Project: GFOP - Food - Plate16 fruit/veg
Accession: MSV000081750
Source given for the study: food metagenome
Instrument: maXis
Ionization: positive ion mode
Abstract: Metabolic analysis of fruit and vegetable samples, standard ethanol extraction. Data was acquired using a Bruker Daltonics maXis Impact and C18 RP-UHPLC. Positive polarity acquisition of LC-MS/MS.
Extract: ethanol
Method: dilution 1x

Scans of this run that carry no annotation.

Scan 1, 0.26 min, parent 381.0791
mz,intensity
381.0787,12
379.1136,2
254.0897,4
238.0932,6
237.1095,2
236.1499,5
220.1229,5
207.0136,3
205.0678,100
203.0942,2
203.0522,36
201.0685,3
200.0470,4
198.0813,2
197.1011,9
191.0381,5
179.0888,4
175.0573,2
149.0678,2
148.0590,4

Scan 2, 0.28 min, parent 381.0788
mz,intensity
381.0777,10
254.0882,17
238.0943,8
237.1087,4
236.1499,5
235.0735,2
220.1185,4
205.0670,100
203.0527,29
202.1091,4
201.0723,2
199.0687,2
197.0984,3
178.0727,2
147.0766,2
138.0504,2
136.0647,4
129.0662,3

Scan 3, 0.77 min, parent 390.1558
mz,intensity
390.1557,12
372.0911,3
355.1894,3
312.1757,2
311.1693,5
310.1621,6
253.0985,4
252.0960,16
251.0909,100
242.0699,2
217.0711,6
207.0657,8
185.0989,2
182.0557,7
180.0777,3
175.0423,3
167.0665,3
157.9933,3
153.0606,3
152.0571,37
107.0489,2

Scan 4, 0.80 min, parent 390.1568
mz,intensity
390.1572,12
355.1841,3
311.1726,4
310.1663,7
258.0952,3
253.0913,3
252.0937,18
251.0910,100
251.0458,3
217.0697,4
214.1068,2
207.0658,7
182.0557,6
180.0779,3
175.0391,2
167.0701,3
152.0570,36

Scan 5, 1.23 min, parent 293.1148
mz,intensity
247.1086,5
230.0860,4
182.0821,4
165.0527,20
164.0736,4
163.0408,4
148.0506,7
147.0462,100
145.0335,18
136.0753,57
130.0516,16
123.0452,12
119.0491,12
104.9998,16
91.0590,4
86.9898,13
85.0511,5
84.0455,39

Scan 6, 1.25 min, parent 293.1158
mz,intensity
182.0827,4
165.0533,10
149.0495,5
148.0480,8
147.0467,100
145.0312,5
136.0765,16
130.0487,10
123.0446,9
105.0021,14
86.9916,8
84.0458,22

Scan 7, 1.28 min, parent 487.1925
mz,intensity
487.1946,100
485.2612,6
354.1756,5
220.1183,26
202.1074,4
148.0621,37
137.0625,4
136.0605,4
129.1019,15
105.0666,3

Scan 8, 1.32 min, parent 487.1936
mz,intensity
487.1935,100
485.2716,6
382.1779,4
357.1682,3
268.0822,4
221.1184,4
220.1175,18
202.1078,7
148.0609,25
136.0639,4
129.1045,9

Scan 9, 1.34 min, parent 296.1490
mz,intensity
239.0798,2
238.0787,15
237.0755,100
222.0491,6
194.0523,3
193.0485,40
178.0259,3
166.0837,3
165.0531,8
162.0266,4
161.0220,27
151.0403,4
147.0466,2
136.0731,9
134.0327,2
133.0284,13
120.0818,3

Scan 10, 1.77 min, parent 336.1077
mz,intensity
174.0532,11
147.0648,11
146.0600,100
136.0775,5

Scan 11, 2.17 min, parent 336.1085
mz,intensity
307.0943,7
234.1223,9
219.1507,5
174.0569,5
147.0625,11
146.0600,100
128.0488,7
120.0795,22

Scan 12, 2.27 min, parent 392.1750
mz,intensity
314.2286,11
313.2200,19
312.2174,100
254.1500,6
253.1429,72
235.1269,7
192.1118,4
191.1053,9
149.0968,11
147.0787,4
131.0840,8
107.0504,6

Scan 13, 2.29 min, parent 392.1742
mz,intensity
314.2286,6
313.2197,13
312.2159,100
312.1611,4
294.2072,6
258.0947,3
254.1470,10
253.1436,52
235.1312,10
209.1190,3
192.1034,3
191.1053,14
173.0924,3
165.0930,3
163.1163,2
152.0556,3
150.1017,3
149.0970,5
148.0817,3
147.0782,3
135.0793,4
131.0861,2
120.0809,3
105.0677,3

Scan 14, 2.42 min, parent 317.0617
mz,intensity
211.0145,5
182.1144,8
177.0332,11
149.0596,18
130.0489,22
107.9927,15
107.0492,100
105.0373,6

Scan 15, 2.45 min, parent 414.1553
mz,intensity
414.1572,60
355.0841,6
281.1012,19
276.1289,16
275.1262,100
235.1316,16
235.0979,5
173.0935,6
162.0404,47
147.0805,8
137.0690,5
136.0605,83
119.0889,5

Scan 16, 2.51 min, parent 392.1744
mz,intensity
314.2220,3
313.2189,23
312.2163,100
294.2035,7
254.1477,7
253.1430,69
236.1373,2
235.1316,16
209.1188,2
192.1061,2
191.1065,12
173.0956,4
165.0923,3
163.1091,4
149.0956,10
147.0784,5
135.0814,3
131.0838,4

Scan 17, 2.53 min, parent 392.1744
mz,intensity
314.2237,2
313.2201,15
312.2158,100
294.2083,5
254.1465,9
253.1421,57
235.1332,10
209.1178,3
191.1077,12
173.0945,5
165.0914,3
163.1098,3
149.0964,9
147.0809,5
145.1008,4
135.0785,2
131.0879,3

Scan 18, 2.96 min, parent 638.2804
mz,intensity
638.2812,26
580.2112,14
579.2060,27
222.0846,16
221.0806,100
177.0555,2

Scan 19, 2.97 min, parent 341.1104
mz,intensity
299.1149,4
298.1241,5
297.1212,54
254.0430,6
240.0420,9
239.0497,13
238.0466,100
233.1759,4
228.0622,12
205.0671,5
204.0591,4
185.0587,14
180.0696,11
179.0642,35
174.1021,3
173.0624,5
170.9853,3
168.9889,12
162.1053,3
157.0646,6
153.0493,11
152.0523,3
151.0367,7
143.9948,3
141.9788,9
129.0708,4
120.0810,4
112.0214,4

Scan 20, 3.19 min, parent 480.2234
mz,intensity
480.2216,4
226.0794,11
225.0754,100
181.0497,12

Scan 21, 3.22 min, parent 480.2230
mz,intensity
480.2259,3
226.0795,15
225.0757,100
211.1450,3
181.0487,12

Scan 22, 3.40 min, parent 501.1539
mz,intensity
501.1539,16
351.1070,5
295.0953,6
221.0811,4
208.0681,13
207.0647,100
176.0422,4
175.0388,34
147.0437,7
135.0390,4
134.0448,5
133.0429,88
119.0495,3

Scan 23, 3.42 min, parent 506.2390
mz,intensity
506.2407,5
504.1512,2
503.1562,4
447.1603,4
222.0825,15
221.0806,100
209.0702,3
208.0676,6
207.0652,15
177.0538,10
175.0368,5
145.0279,2
135.0388,9
134.0465,2
133.0435,6

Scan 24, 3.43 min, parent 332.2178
mz,intensity
251.1004,4
234.1211,4
201.1209,4
194.1204,3
188.0727,7
175.1233,4
174.1326,9
173.1278,100
156.0781,6
150.0616,6
149.0592,42
132.1016,4
129.1043,8
128.1078,19
120.0800,5
107.0487,4
105.0718,5
105.0360,11
86.0982,37

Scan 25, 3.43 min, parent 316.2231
mz,intensity
269.1371,5
251.0920,12
221.1090,5
206.0987,5
198.0670,8
188.0718,17
185.1306,8
158.1351,8
158.1164,5
157.1341,100
149.0626,24
146.0599,9
145.0832,5
144.0812,21
132.1005,7
120.0819,9
110.0716,5
107.0506,8
105.0354,7
86.0981,92

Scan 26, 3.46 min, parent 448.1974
mz,intensity
448.1995,5
390.1252,12
389.1231,48
371.1114,5
359.1123,4
196.0684,14
195.0649,100
152.0411,3
151.0395,24

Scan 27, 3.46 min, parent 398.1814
mz,intensity
396.1933,4
311.1674,4
310.1653,11
295.1443,3
271.1428,4
253.0901,4
252.0991,14
251.0919,100
242.1196,5
221.1232,6
220.1202,26
207.0681,13
202.1039,5
185.0810,5
183.1443,4
179.0708,17
175.1173,3
175.0419,5
166.0858,5
160.0670,6
149.0665,8
148.0603,58
136.0632,7
129.1035,6
120.0819,8
105.0351,7
86.0954,3
70.0666,4

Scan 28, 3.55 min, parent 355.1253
mz,intensity
355.1214,7
313.1248,6
312.1394,9
311.1341,86
296.1389,17
254.0589,11
253.0663,16
252.0615,100
247.1939,14
230.0576,5
229.0707,5
228.0598,33
219.0808,6
212.1269,5
194.0836,6
193.0802,25
188.1177,7
185.0981,7
184.0899,17
176.1127,6
168.9874,19
160.0992,5
159.0882,5
141.9759,12
127.0342,6
126.0367,14
113.1077,6
84.0814,5

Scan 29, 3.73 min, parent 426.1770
mz,intensity
426.1771,16
424.1877,3
355.1580,3
253.1298,10
235.1212,7
220.1172,6
207.0648,24
202.1084,30
202.0710,3
201.1239,5
187.0820,3
185.0803,11
175.0386,14
173.1275,3
169.1346,3
166.0867,3
166.0587,2
159.0631,3
156.0770,22
149.0641,11
148.0608,100
136.0755,4
136.0617,3
129.1017,3
120.0809,7
119.0500,4
110.0709,4
86.0975,14

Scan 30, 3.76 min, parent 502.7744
mz,intensity
483.2646,7
430.2344,13
412.2208,8
339.2079,9
268.1586,7
252.0941,13
251.0906,100
242.1552,6
240.1698,8
238.1174,11
237.1237,20
226.1223,7
207.0643,14
201.1213,7
191.1169,12
185.0938,8
169.1370,8
159.0906,8
157.0966,13
156.0744,16
155.0801,14
136.0737,8
129.1013,23
121.0832,13
120.0814,97
110.0721,10
86.0979,14
84.0816,7

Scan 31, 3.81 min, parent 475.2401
mz,intensity
442.2380,5
417.1418,4
416.1421,10
415.1384,61
383.1640,4
329.1572,7
312.1299,5
242.9885,5
229.1169,5
223.1088,7
222.0854,12
221.0802,100
220.0721,6
201.1234,17
192.0425,3
177.1027,6
177.0559,12
173.1262,4
172.1052,3
166.0860,24
151.0399,11
145.0294,3
139.9640,3
136.0751,3
121.0823,3
120.0809,33
107.0501,9
86.0981,6

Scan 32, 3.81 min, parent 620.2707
mz,intensity
620.2701,21
563.1998,4
562.1998,19
561.1967,59
558.0161,18
541.0074,6
540.0059,51
478.9868,2
477.9892,20
475.9933,12
457.9834,3
455.9866,8
415.9723,7
413.9756,7
399.1425,6
393.9700,9
383.1445,6
382.1358,24
381.1334,100
369.1337,7
353.9548,2
351.9610,4
331.9536,5
309.1118,2
289.9438,2

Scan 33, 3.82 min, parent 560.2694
mz,intensity
560.2700,81
503.2016,5
502.1982,27
501.1968,100
409.1482,4
382.1578,2
381.1570,4
326.1674,7
325.1635,28
281.1371,4
271.0619,3
263.1285,8
253.1413,4
251.1283,4
234.1188,4
233.1174,28
206.1243,3
205.1230,19
203.0536,4
189.0906,10
178.0955,5
177.0915,28
163.1137,3
162.0993,4
161.0951,28
141.0174,3
133.1003,9
105.0704,5

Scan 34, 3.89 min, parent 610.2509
mz,intensity
610.2505,100
591.3580,3
506.2161,2
505.2107,11
504.2088,38
476.2141,2
345.1750,10
344.1710,40
326.1608,10
309.1682,3
298.1661,4
297.1344,4
239.1308,7
238.1294,61
221.1210,13
220.1187,91
193.1249,2
192.1243,26
191.0929,7
178.0726,4
177.1122,4
150.0766,3
133.0866,10
107.0493,6
89.0613,2

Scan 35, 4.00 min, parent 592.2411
mz,intensity
592.2407,100
488.2055,5
487.2014,27
486.1991,99
221.1217,2
220.1195,12
202.1084,4
148.0614,17

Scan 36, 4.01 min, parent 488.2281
mz,intensity
488.2291,15
430.1589,11
429.1545,43
413.1541,4
412.1474,23
411.1429,100
400.1459,9
399.1443,24
397.1274,4
396.1226,6
357.1332,4
345.1353,5
340.1273,3
339.1229,12
326.1776,5
313.1115,5
307.0962,7
306.0870,4
278.0905,4
275.0897,5
225.0755,6
221.0804,17
192.0789,4
191.0702,4
175.0750,4
171.0217,4
167.0664,4
86.0989,4

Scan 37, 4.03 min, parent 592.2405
mz,intensity
592.2399,100
590.2539,7
589.2734,7
488.2087,5
487.1930,18
486.1981,84
461.2673,12
443.2543,4
337.1024,4
326.1552,11
272.1663,4
224.0781,5
223.0738,48
222.0622,4
221.1188,6
220.1172,32
212.0989,4
206.0437,6
202.1078,13
160.0435,5
153.1312,4
148.0621,14
141.1243,4
136.0734,6
135.1137,4
129.1000,5
110.0718,7
86.0967,8

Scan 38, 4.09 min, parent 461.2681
mz,intensity
461.2654,6
400.1497,5
399.1468,10
381.1341,9
369.1345,4
345.1578,4
340.1720,5
303.0590,5
249.1001,4
225.0757,5
224.0778,10
223.0748,100
222.0663,15
206.0477,39
205.0623,7
173.1311,5
160.0432,31
153.1286,14
135.1172,25
133.0986,5
130.0506,41
129.0990,5
120.0795,6
119.0834,9
107.0873,7
94.0310,7
86.0983,5
77.0061,10

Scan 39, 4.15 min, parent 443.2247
mz,intensity
443.2242,100
312.1851,9
311.1826,58
293.1709,4

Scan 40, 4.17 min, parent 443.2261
mz,intensity
443.2257,100
441.2080,52
382.1312,5
369.2442,8
312.1879,14
311.1817,96
310.1679,7
309.1637,11
309.0852,5
293.1683,18
281.0956,5
263.0839,11
215.1371,6
201.1229,13
197.1302,10
129.1025,18
84.0832,10

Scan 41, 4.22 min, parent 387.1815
mz,intensity
387.1826,67
368.1090,6
278.1812,19
277.1760,100
209.1088,4
193.1262,5
175.1270,7
151.1106,7
120.0811,14

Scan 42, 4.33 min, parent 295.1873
mz,intensity
295.1884,100
269.0473,3
189.0540,16
131.0523,5

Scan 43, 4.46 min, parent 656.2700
mz,intensity
656.2698,16
598.1993,3
597.1964,10
403.1390,5
208.0693,4
207.0647,31
196.0681,11
195.0648,100
179.0693,13
175.0392,3
151.0388,9
147.0439,11

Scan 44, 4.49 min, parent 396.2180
mz,intensity
396.2204,16
311.1653,6
263.1967,5
262.1869,5
261.1821,13
195.1304,5
194.1259,21
159.0168,3
158.0244,31
157.0171,100
156.0109,2
126.0634,4

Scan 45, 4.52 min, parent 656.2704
mz,intensity
656.2697,20
598.1991,6
597.1968,15
457.3659,2
439.3539,3
404.1428,3
403.1389,12
208.0686,7
207.0650,58
205.0700,4
196.0667,12
195.0646,100
187.0594,3
179.0700,14
175.0380,4
151.0401,8
147.0438,14
119.0496,2

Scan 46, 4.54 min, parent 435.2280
mz,intensity
380.1502,8
378.1588,3
377.1578,24
376.1536,100
282.1117,3
271.1161,11
270.1117,68
268.0975,4
263.0846,3
251.0913,3
226.0860,5
188.0720,2
164.0696,21
120.0442,4
107.0501,9

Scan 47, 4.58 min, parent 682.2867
mz,intensity
682.2864,22
624.2161,7
623.2126,18
403.1394,6
222.0838,13
221.0805,100
208.0683,4
207.0647,29
179.0702,12
177.0546,3
175.0388,2
147.0440,8

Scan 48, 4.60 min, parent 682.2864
mz,intensity
682.2861,16
624.2163,5
623.2128,14
403.1387,4
222.0836,13
221.0805,100
208.0683,4
207.0649,30
179.0698,13
177.0542,4
175.0387,3
147.0437,10

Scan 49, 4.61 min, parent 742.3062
mz,intensity
742.3091,16
683.2353,5
433.1516,3
252.0938,13
251.0909,100
209.0804,9
208.0679,3
207.0644,21
177.0542,5

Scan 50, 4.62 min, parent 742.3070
mz,intensity
742.3057,12
683.2289,3
433.1500,3
252.0930,13
251.0909,100
209.0816,8
208.0671,3
207.0644,22
177.0543,6
175.0364,3

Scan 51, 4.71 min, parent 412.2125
mz,intensity
412.2140,32
410.2405,2
262.1895,2
261.1833,4
176.0155,5
175.0234,8
174.0192,100
